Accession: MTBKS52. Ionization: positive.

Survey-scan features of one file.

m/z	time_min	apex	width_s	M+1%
158.007	0.11	1.9e1	4	-
142.963	0.11	1.7e1	4	-
143.965	0.13	2.9e1	5	-
145.934	0.15	2.9e1	5	-
139.963	0.15	1.6e1	9	-
117.941	0.20	2.4e1	15	-
112.964	0.20	1.3e1	5	-
142.963	0.23	1.6e1	3	-
145.932	0.24	2.1e1	4	-
158.005	0.30	2.1e1	15	-
145.938	0.31	2.9e1	7	-
142.964	0.31	1.5e1	3	-
143.963	0.36	2.6e1	7	-
182.961	0.36	1.5e1	4	-
112.959	0.38	1.5e1	4	-
258.884	0.41	1.6e1	4	-
117.942	0.44	2.6e1	18	-
142.960	0.44	1.7e1	4	-
112.961	0.44	1.3e1	7	-
128.955	0.47	4.5e1	17	-
143.965	0.50	2.6e1	8	-
135.951	0.52	1.9e1	14	-
158.007	0.54	1.9e1	13	-
145.936	0.56	3.1e1	8	-
128.959	0.63	3.5e1	5	-
158.965	0.63	7.2e1	6	-
186.954	0.66	2.4e1	5	-
117.940	0.66	1.8e1	2	-
146.166	0.69	5.4e1	4	-
105.011	0.70	3.1e1	5	-
468.893	0.70	2.8e1	3	-
452.872	0.71	7.1e1	4	-
755.795	0.71	6.3e1	4	-
100.030	0.71	6.2e1	4	-
443.851	0.71	6.1e1	3	-
754.798	0.71	6.0e1	3	-
446.811	0.71	5.1e1	3	-
784.751	0.71	4.7e1	3	-
870.764	0.71	4.5e1	4	-
783.759	0.71	4.2e1	3	-
583.858	0.71	4.2e1	3	-
110.685	0.71	3.4e1	3	-
302.891	0.71	2.7e1	5	-
156.017	0.71	2.4e1	4	-
227.983	0.71	2.3e1	3	-
725.812	0.71	2.2e1	3	-
884.729	0.71	1.9e1	3	-
885.720	0.71	1.9e1	3	-
537.858	0.71	1.8e1	4	-
525.877	0.72	7.2e1	3	-
703.736	0.72	7.2e1	3	59
528.848	0.72	6.5e1	3	-
498.880	0.72	6.0e1	3	-
481.831	0.72	5.8e1	3	-
785.755	0.72	5.1e1	2	-
110.321	0.72	4.2e1	3	-
367.862	0.72	4.1e1	2	-
758.778	0.72	3.6e1	4	-
130.021	0.72	3.5e1	3	-
263.927	0.72	3.4e1	3	-
568.815	0.72	3.2e1	4	-
842.764	0.72	2.7e1	4	-
398.812	0.72	2.5e1	4	-
815.721	0.72	2.5e1	4	-
476.745	0.72	1.9e1	3	-
386.896	0.73	5.8e1	3	-
285.890	0.73	5.7e1	4	-
615.818	0.73	5.1e1	4	-
123.046	0.73	4.5e1	5	-
243.011	0.73	4.1e1	4	-
110.269	0.73	3.6e1	3	-
1070.677	0.73	1.4e1	3	-
256.934	0.74	7.6e1	4	-
327.890	0.74	6.9e1	3	-
368.860	0.74	3.6e1	3	-
115.997	0.74	3.2e1	4	-
149.958	0.74	2.8e1	4	-
151.954	0.74	1.8e1	3	-
930.507	0.78	4.3e1	4	-
133.063	0.84	4.8e1	3	-
105.118	0.85	7.0e1	3	-
149.066	0.85	7.4e1	4	-
120.069	0.85	6.1e1	2	-
388.886	0.85	4.4e1	3	-
217.017	0.86	2.7e1	2	-
177.062	0.87	5.6e1	5	-
118.090	0.87	3.0e1	3	-
277.020	0.89	2.9e1	4	-
314.977	0.89	2.1e1	3	-
247.037	0.91	6.8e1	8	-
462.158	0.92	5.6e1	2	-
652.188	0.93	6.6e1	2	-
868.195	0.93	6.0e1	3	-
187.107	0.93	5.7e1	2	-
115.044	0.93	2.9e1	3	-
204.085	0.93	2.9e1	5	-
835.199	0.94	7.3e1	2	-
712.145	0.94	6.6e1	2	-
174.076	0.94	6.6e1	3	-
152.058	0.94	5.0e1	3	-
541.109	0.94	4.7e1	3	-
645.122	0.94	4.6e1	4	-
673.123	0.95	7.7e1	4	-
381.629	0.95	7.6e1	3	-
576.062	0.95	5.3e1	3	-
475.150	0.95	4.6e1	2	-
396.017	0.96	7.4e1	6	-
264.019	0.96	4.7e1	4	-
799.077	0.96	6.6e1	5	-
499.083	0.96	5.0e1	5	-
860.054	0.96	4.2e1	3	-
775.072	0.96	3.7e1	4	-
897.007	0.97	3.0e1	2	-
305.128	0.97	2.4e1	7	-
518.982	0.98	4.0e1	3	-
1239.103	0.99	3.2e1	3	-
585.070	0.99	2.9e1	4	-
258.099	0.99	1.7e1	6	-
174.892	1.01	2.2e1	7	-
463.042	1.02	3.4e1	6	-
554.921	1.02	2.1e1	6	-
138.055	1.02	1.6e1	10	-
489.171	1.03	3.8e1	4	-
517.974	1.03	2.5e1	7	-
679.006	1.03	1.6e1	4	-
133.065	1.04	2.8e1	5	-
806.125	1.04	1.8e1	6	-
275.984	1.05	4.6e1	6	-
476.137	1.05	4.2e1	8	-
293.048	1.05	2.7e1	3	-
261.030	1.06	3.0e1	4	-
145.052	1.06	2.0e1	5	-
396.018	1.07	4.1e1	3	-
434.989	1.09	1.7e1	2	-
264.016	1.10	1.6e1	7	-
494.981	1.12	2.8e1	7	-
189.038	1.12	1.8e1	4	-
334.961	1.12	1.5e1	7	-
242.981	1.12	2.4e1	5	-
322.963	1.13	3.2e1	5	-
531.030	1.13	2.7e1	4	-
141.964	1.13	1.8e1	4	-
321.958	1.14	2.5e1	4	-
184.072	1.14	1.6e1	3	-
145.054	1.14	1.4e1	3	-
321.952	1.15	3.0e1	6	-
305.130	1.15	1.6e1	5	-
113.965	1.15	1.6e1	4	-
205.952	1.16	3.0e1	7	-
134.055	1.18	2.0e1	3	-
145.049	1.18	1.7e1	2	-
325.089	1.18	1.4e1	4	-
147.080	1.20	3.0e1	10	-
545.093	1.20	1.6e1	6	-
362.980	1.22	4.4e1	4	-
493.981	1.23	1.5e1	4	-
275.989	1.23	3.6e1	4	-
230.986	1.24	2.5e1	7	-
134.048	1.25	2.2e1	3	-
247.039	1.25	1.7e1	7	-
130.972	1.26	1.6e1	8	-
396.019	1.27	4.5e1	6	-
365.092	1.29	5.0e1	4	-
174.074	1.29	1.8e1	4	-
152.061	1.31	6.7e1	4	-
514.100	1.31	5.7e1	4	-
141.965	1.31	3.4e1	5	-
101.030	1.31	2.0e1	5	-
152.058	1.32	7.1e1	5	-
494.978	1.32	1.6e1	4	-
136.064	1.33	6.2e1	4	-
115.043	1.33	2.1e1	5	-
124.042	1.34	3.8e1	2	-
589.033	1.34	2.5e1	5	-
588.041	1.35	2.3e1	3	-
185.008	1.36	6.8e1	6	-
158.961	1.36	2.5e1	10	-
134.049	1.38	1.6e1	4	-
131.037	1.40	1.5e1	4	-
134.045	1.40	1.5e1	3	-
277.018	1.41	4.5e1	5	-
269.960	1.41	3.2e1	4	-
175.023	1.42	2.9e1	7	-
191.017	1.42	1.6e1	5	-
104.060	1.43	3.7e1	6	-
113.969	1.43	2.1e1	7	-
401.937	1.43	1.8e1	4	-
130.974	1.44	1.8e1	8	-
147.075	1.44	1.4e1	12	-
273.952	1.44	1.3e1	4	-
128.954	1.45	2.2e1	4	-
383.057	1.45	1.8e1	4	-
151.063	1.45	1.3e1	3	-
141.962	1.48	3.0e1	11	-
141.019	1.49	4.0e1	4	-
222.061	1.49	3.8e1	3	-
261.051	1.49	1.9e1	6	-
463.970	1.49	1.6e1	4	-
464.975	1.49	1.3e1	4	-
113.028	1.50	6.3e1	5	-
125.029	1.50	4.4e1	4	-
405.962	1.50	4.2e1	5	-
588.018	1.50	2.0e1	5	-
451.960	1.50	2.0e1	3	-
165.055	1.51	7.1e1	11	-
111.013	1.51	5.4e1	5	-
143.035	1.51	4.7e1	4	-
147.031	1.51	3.6e1	4	-
431.920	1.51	2.0e1	5	-
111.011	1.51	7.2e1	5	-
157.016	1.51	5.7e1	9	-
442.951	1.51	4.5e1	3	-
150.065	1.51	2.3e1	4	-
682.873	1.51	2.2e1	5	-
366.983	1.51	1.7e1	5	-
381.066	1.52	6.8e1	4	-
215.014	1.52	5.6e1	6	-
175.023	1.52	3.6e1	6	-
189.120	1.52	3.2e1	3	-
589.042	1.52	3.1e1	3	-
201.957	1.52	3.0e1	5	-
391.961	1.52	2.9e1	5	-
248.027	1.52	2.8e1	5	-
321.988	1.52	2.0e1	4	-
683.881	1.53	2.3e1	4	-
229.152	1.54	5.4e1	3	-
335.939	1.54	3.9e1	6	-
673.135	1.55	6.5e1	4	52
337.582	1.55	6.0e1	5	-
113.038	1.57	2.0e1	8	-
113.964	1.58	2.6e1	7	-
127.045	1.59	1.7e1	13	-
153.045	1.60	1.6e1	7	-
130.969	1.62	3.0e1	8	-
228.964	1.63	4.4e1	8	-
130.054	1.64	7.4e1	12	-
256.124	1.64	3.1e1	5	-
158.965	1.66	4.2e1	5	-
128.956	1.67	2.7e1	9	-
113.973	1.67	2.6e1	3	-
129.019	1.67	2.1e1	5	-
211.965	1.67	2.0e1	7	-
190.070	1.69	1.4e1	4	-
141.962	1.77	6.1e1	20	-
348.056	1.78	2.9e1	7	-
166.062	1.79	5.3e1	5	-
158.964	1.79	5.1e1	9	-
121.070	1.79	2.8e1	8	-
114.975	1.79	1.6e1	5	-
385.070	1.81	7.4e1	3	-
698.034	1.81	1.5e1	3	-
538.095	1.82	4.4e1	3	-
673.141	1.82	1.7e1	3	-
145.941	1.82	1.3e1	2	-
229.151	1.84	7.6e1	5	-
205.036	1.84	4.7e1	3	-
230.148	1.85	1.4e1	4	-
147.048	1.86	5.9e1	3	-
205.033	1.87	6.1e1	6	-
148.060	1.87	2.3e1	4	-
381.071	1.87	1.8e1	5	-
308.572	1.88	1.4e1	2	-
213.128	1.88	1.4e1	3	-
615.120	1.89	5.5e1	2	-
119.053	1.89	4.1e1	5	-
260.998	1.89	2.6e1	3	-
152.060	1.89	5.8e1	3	-
189.955	1.89	4.4e1	3	-
538.097	1.89	2.9e1	3	-
145.014	1.89	2.2e1	3	-
450.173	1.89	1.3e1	4	-
221.091	1.90	2.1e1	4	-
241.149	1.91	6.1e1	11	-
279.097	1.91	2.1e1	4	-
229.150	1.92	5.1e1	5	-
260.157	1.92	3.6e1	7	-
169.009	1.95	2.5e1	5	-
247.124	1.98	3.9e1	4	-
186.960	1.98	1.6e1	7	-
219.131	2.00	4.8e1	3	-
116.075	2.03	3.9e1	5	-
474.191	2.03	1.7e1	3	-
288.191	2.04	2.5e1	4	-
385.231	2.04	2.0e1	4	-
285.089	2.04	1.4e1	4	-
137.054	2.06	2.5e1	4	-
186.075	2.06	1.8e1	5	-
435.186	2.06	1.4e1	4	-
113.969	2.09	5.6e1	51	-
261.139	2.09	4.1e1	4	-
128.956	2.09	3.4e1	22	-
261.051	2.09	1.7e1	4	-
260.148	2.09	1.5e1	3	-
186.957	2.11	2.1e1	6	-
141.962	2.11	5.3e1	34	-
158.003	2.11	2.6e1	6	-
251.104	2.14	2.1e1	3	-
203.137	2.16	2.6e1	3	-
123.051	2.16	2.0e1	5	-
478.085	2.17	4.2e1	3	-
128.958	2.18	3.9e1	8	-
574.092	2.19	2.3e1	5	-
568.107	2.20	7.0e1	3	-
203.078	2.20	2.4e1	3	-
221.092	2.20	2.2e1	5	-
150.058	2.22	6.3e1	4	-
299.066	2.22	2.0e1	6	-
269.102	2.23	2.8e1	4	-
206.095	2.27	1.6e1	2	-
209.046	2.27	2.4e1	4	-
540.095	2.27	1.3e1	4	-
181.063	2.28	2.1e1	3	-
539.101	2.30	1.5e1	4	-
114.975	2.31	2.0e1	5	-
347.187	2.31	1.5e1	3	-
189.123	2.32	5.8e1	3	-
130.055	2.32	1.3e1	6	-
158.005	2.33	3.0e1	19	-
158.965	2.34	6.7e1	8	-
128.955	2.36	5.1e1	22	-
314.175	2.36	2.0e1	4	-
314.169	2.37	3.1e1	6	-
130.971	2.38	5.2e1	26	-
179.049	2.38	3.7e1	5	-
111.026	2.40	2.0e1	7	-
215.140	2.41	2.7e1	7	-
169.053	2.44	4.3e1	3	-
114.973	2.45	1.6e1	3	-
288.187	2.49	2.1e1	3	-
189.958	2.50	4.4e1	4	-
171.026	2.51	3.0e1	4	-
161.001	2.52	1.5e1	3	-
131.052	2.55	6.2e1	4	-
103.060	2.55	4.5e1	3	-
534.180	2.55	2.3e1	3	-
107.054	2.55	2.0e1	5	-
452.140	2.56	2.9e1	6	-
111.026	2.56	1.7e1	4	-
137.063	2.58	6.3e1	3	-
102.019	2.60	1.7e1	4	-
115.968	2.60	1.3e1	6	-
332.169	2.61	1.8e1	3	-
252.069	2.63	3.2e1	4	-
317.167	2.63	2.6e1	3	-
155.035	2.64	3.3e1	3	-
404.127	2.64	3.2e1	2	-
169.052	2.65	3.5e1	3	-
132.106	2.66	1.9e1	3	-
249.119	2.66	2.7e1	3	-
130.011	2.66	1.6e1	5	-
123.053	2.68	1.3e1	4	-
141.964	2.69	4.8e1	27	-
128.956	2.69	4.8e1	26	-
422.130	2.70	1.7e1	6	-
308.076	2.71	4.1e1	3	-
304.175	2.71	2.0e1	5	-
130.014	2.72	1.3e1	7	-
279.123	2.74	6.0e1	5	-
158.086	2.75	2.1e1	7	-
116.077	2.75	1.6e1	3	-
112.961	2.75	1.4e1	5	-
516.208	2.76	2.8e1	6	-
186.959	2.76	2.6e1	6	-
158.007	2.77	2.9e1	20	-
404.131	2.77	6.5e1	8	-
308.081	2.77	5.1e1	3	-
246.141	2.77	2.9e1	3	-
111.025	2.77	2.0e1	10	-
259.039	2.78	3.1e1	2	-
159.033	2.79	1.9e1	5	-
322.199	2.80	1.6e1	4	-
158.001	2.81	2.8e1	4	-
102.017	2.81	1.4e1	7	-
259.038	2.85	5.3e1	3	-
132.105	2.86	3.2e1	5	-
235.141	2.89	6.8e1	3	-
231.166	2.90	7.6e1	2	-
229.146	2.93	4.4e1	4	-
111.992	2.93	1.5e1	5	-
319.127	2.93	7.5e1	5	-
335.099	2.93	6.0e1	4	-
243.127	2.93	5.6e1	4	-
135.105	2.93	4.6e1	3	-
111.021	2.93	1.8e1	4	-
114.972	2.94	1.3e1	4	-
111.025	2.96	2.1e1	4	-
235.057	2.98	2.0e1	3	-
141.961	2.99	4.1e1	4	-
102.018	3.02	1.6e1	9	-
373.227	3.03	1.7e1	3	-
112.968	3.03	1.3e1	4	-
314.083	3.04	3.1e1	4	-
141.964	3.04	4.9e1	11	-
186.957	3.05	2.5e1	8	-
757.125	3.06	3.9e1	7	-
111.022	3.06	2.3e1	5	-
111.986	3.10	1.9e1	11	-
116.074	3.12	1.9e1	7	-
102.021	3.15	1.5e1	5	-
700.105	3.15	5.3e1	2	27
